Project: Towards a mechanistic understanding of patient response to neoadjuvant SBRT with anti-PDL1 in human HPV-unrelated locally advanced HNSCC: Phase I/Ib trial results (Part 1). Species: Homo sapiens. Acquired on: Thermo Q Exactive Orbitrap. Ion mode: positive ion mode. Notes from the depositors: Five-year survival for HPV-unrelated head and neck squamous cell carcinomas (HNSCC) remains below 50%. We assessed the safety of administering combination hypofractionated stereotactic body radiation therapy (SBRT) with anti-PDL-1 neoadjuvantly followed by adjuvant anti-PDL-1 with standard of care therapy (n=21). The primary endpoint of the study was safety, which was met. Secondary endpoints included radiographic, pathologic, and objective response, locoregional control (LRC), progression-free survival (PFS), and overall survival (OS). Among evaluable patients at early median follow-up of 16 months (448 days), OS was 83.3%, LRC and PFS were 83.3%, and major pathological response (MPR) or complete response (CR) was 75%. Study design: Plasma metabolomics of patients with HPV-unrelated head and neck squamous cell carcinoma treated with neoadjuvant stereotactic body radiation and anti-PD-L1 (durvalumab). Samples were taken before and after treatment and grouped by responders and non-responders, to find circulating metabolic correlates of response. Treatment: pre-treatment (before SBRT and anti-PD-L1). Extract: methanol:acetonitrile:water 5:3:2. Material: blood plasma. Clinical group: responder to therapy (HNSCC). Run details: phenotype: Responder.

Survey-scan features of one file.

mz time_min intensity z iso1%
81.018 2.32 8.1e3 - -
192.124 2.32 7.4e3 - -
399.250 2.32 1.7e4 - -
272.258 2.32 1.6e4 - -
241.074 2.32 1.2e4 - -
538.149 2.32 9.5e3 - -
160.097 2.32 8.1e3 - -
400.342 2.33 9.2e4 1 26
219.174 2.33 1.5e4 - -
269.107 2.33 8.5e3 - -
136.082 2.33 6.4e3 - -
136.076 2.34 1.9e4 - -
115.076 2.34 9.9e3 - -
198.107 2.34 9.6e3 - -
140.035 2.34 7.4e3 - -
85.053 2.34 5.7e3 - -
128.045 2.34 1.2e4 - -
169.072 2.34 7.4e3 - -
216.088 2.34 7.3e3 - -
114.043 2.34 6.2e3 - -
149.023 2.35 8.1e4 - -
279.159 2.35 7.5e4 - -
301.141 2.35 2.6e4 - -
205.086 2.35 1.4e4 - -
190.050 2.35 1.1e4 - -
206.058 2.35 9.6e3 - -
147.079 2.35 7.8e3 - -
73.077 2.35 7.7e3 - -
82.638 2.37 2.3e4 - -
145.097 2.37 7.0e3 - -
257.980 2.37 7.0e3 - -
84.045 2.37 1.9e5 - -
426.357 2.37 1.3e5 1 27
134.045 2.37 1.0e4 - -
116.046 2.37 1.0e4 - -
209.103 2.37 9.7e3 - -
315.093 2.37 8.5e3 - -
101.048 2.37 7.9e3 - -
326.378 2.39 2.0e4 - -
161.078 2.39 9.4e3 - -
151.087 2.39 7.2e3 - -
158.056 2.40 8.7e3 - -
143.034 2.40 6.2e4 - -
668.176 2.40 1.4e4 - -
299.079 2.40 1.3e4 - -
241.074 2.40 1.1e4 - -
89.060 2.40 1.1e4 - -
228.232 2.40 1.0e4 - -
82.042 2.40 9.0e3 - -
299.061 2.40 7.7e3 - -
147.078 2.40 7.5e3 - -
182.081 2.40 7.5e3 - -
162.066 2.40 7.3e3 - -
155.107 2.40 6.1e3 - -
257.114 2.40 6.0e3 - -
284.331 2.41 1.4e4 - -
122.925 2.43 2.3e4 - -
136.076 2.43 1.6e4 - -
752.557 2.43 1.3e4 - -
120.081 2.43 1.2e4 - -
76.059 2.43 1.2e4 - -
750.541 2.43 1.1e4 - -
100.113 2.43 1.1e4 - -
390.112 2.43 1.1e4 - -
86.084 2.43 9.0e3 - -
174.149 2.43 8.6e3 - -
126.030 2.43 8.3e3 - -
142.123 2.43 8.2e3 - -
611.186 2.43 8.0e3 - -
140.036 2.43 7.9e3 - -
814.686 2.43 7.8e3 - -
536.165 2.44 1.0e4 - -
166.061 2.44 9.0e3 - -
744.552 2.44 8.6e3 - -
538.150 2.44 8.5e3 - -
702.562 2.44 9.3e3 - -
86.072 2.44 6.5e3 - -
343.295 2.45 3.0e4 - -
156.042 2.45 1.5e4 - -
841.527 2.45 9.9e3 - -
834.596 2.45 7.0e3 - -
216.923 2.45 7.0e3 - -
206.058 2.45 6.7e3 - -
798.539 2.46 1.1e4 - -
123.069 2.46 6.3e3 - -
480.157 2.47 1.7e4 - -
465.128 2.47 1.3e4 - -
132.003 2.47 9.5e3 - -
281.165 2.47 8.3e3 - -
227.154 2.47 7.8e3 - -
185.941 2.47 7.3e3 - -
89.060 2.47 7.2e3 - -
158.056 2.47 7.0e3 - -
83.040 2.48 2.6e4 - -
135.003 2.48 1.6e4 - -
124.076 2.48 1.1e4 - -
136.112 2.48 9.9e3 - -
182.081 2.48 8.3e3 - -
194.140 2.48 1.2e4 - -
754.535 2.48 1.2e4 - -
